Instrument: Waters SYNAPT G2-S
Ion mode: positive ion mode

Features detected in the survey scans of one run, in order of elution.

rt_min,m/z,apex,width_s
1.00,548.109,9.0e2,8
1.00,270.095,8.7e2,6
1.00,298.056,5.3e2,11
1.00,268.995,5.2e2,7
1.00,260.113,4.9e2,15
1.00,171.064,4.5e2,6
1.00,208.098,4.0e2,14
1.00,147.077,3.5e2,6
1.01,168.029,3.1e3,5
1.01,104.071,2.9e3,3
1.01,244.155,2.6e3,3
1.01,442.098,2.5e3,4
1.01,259.166,2.5e3,3
1.01,210.077,2.2e3,5
1.01,215.139,2.2e3,5
1.01,359.038,1.3e3,4
1.01,142.097,9.0e2,3
1.01,321.080,7.7e2,7
1.01,332.075,5.4e2,7
1.01,263.888,4.7e2,17
1.01,488.198,4.6e2,5
1.03,130.086,7.2e3,4
1.03,172.097,7.1e3,4
1.03,154.086,2.1e3,4
1.03,311.126,1.8e3,4
1.03,298.093,1.6e3,6
1.03,240.086,1.3e3,7
1.03,119.035,1.2e3,6
1.03,196.059,8.4e2,5
1.03,128.107,8.3e2,3
1.03,290.120,6.0e2,8
1.03,220.919,5.6e2,8
1.03,371.059,3.5e2,17
1.05,146.060,3.7e3,4
1.05,237.087,2.5e3,4
1.05,185.042,2.2e3,4
1.05,170.093,2.0e3,4
1.05,225.124,1.9e3,9
1.05,107.049,1.4e3,6
1.05,140.034,1.3e3,5
1.05,402.143,1.2e3,4
1.05,340.063,9.0e2,3
1.05,348.050,7.7e2,8
1.05,314.067,6.9e2,4
1.05,393.915,5.8e2,4
1.05,330.039,5.3e2,10
1.05,273.898,4.5e2,9
1.05,291.895,4.4e2,11
1.07,348.069,3.2e3,6
1.07,134.027,2.5e3,5
1.07,659.111,2.4e3,4
1.07,328.092,2.2e3,4
1.07,169.061,2.1e3,6
1.07,176.037,1.6e3,4
1.07,287.073,1.4e3,4
1.07,229.032,1.3e3,7
1.07,267.096,9.4e2,5
1.07,249.872,8.2e2,14
1.07,158.913,6.7e2,8
1.07,186.113,6.2e2,6
1.07,277.867,5.0e2,14
1.07,248.914,3.9e2,9
1.08,186.076,3.3e3,5
1.08,616.258,2.2e3,5
1.08,495.097,2.0e3,4
1.08,144.066,1.8e3,6
1.08,508.734,4.9e2,5
1.11,127.039,8.0e3,7
1.11,132.102,3.9e3,7
1.11,110.060,3.6e3,6
1.11,108.044,3.5e3,5
1.11,168.065,3.4e3,5
1.11,229.065,2.3e3,6
1.11,157.097,2.0e3,6
1.11,122.024,1.8e3,6
1.11,152.070,1.3e3,5
1.11,180.065,9.7e2,10
1.11,135.055,9.1e2,5
1.11,514.082,8.2e2,12
1.11,207.074,7.0e2,5
1.11,262.092,6.3e2,7
1.11,159.029,6.1e2,8
1.13,303.112,5.4e3,3
1.13,195.077,5.4e3,3
1.13,158.081,4.1e3,5
1.13,343.161,2.4e3,6
1.13,114.066,2.0e3,9
1.13,244.129,1.5e3,5
1.13,251.102,1.2e3,6
1.13,140.071,1.2e3,8
1.13,143.034,6.7e2,7
1.13,325.096,3.6e2,6
1.15,210.075,1.8e3,4
1.15,104.070,1.8e3,7
1.15,127.123,1.7e3,3
1.15,330.085,1.7e3,3
1.15,126.055,1.7e3,11
1.15,125.071,1.5e3,4
1.15,143.082,1.4e3,5
1.15,260.197,8.9e2,7
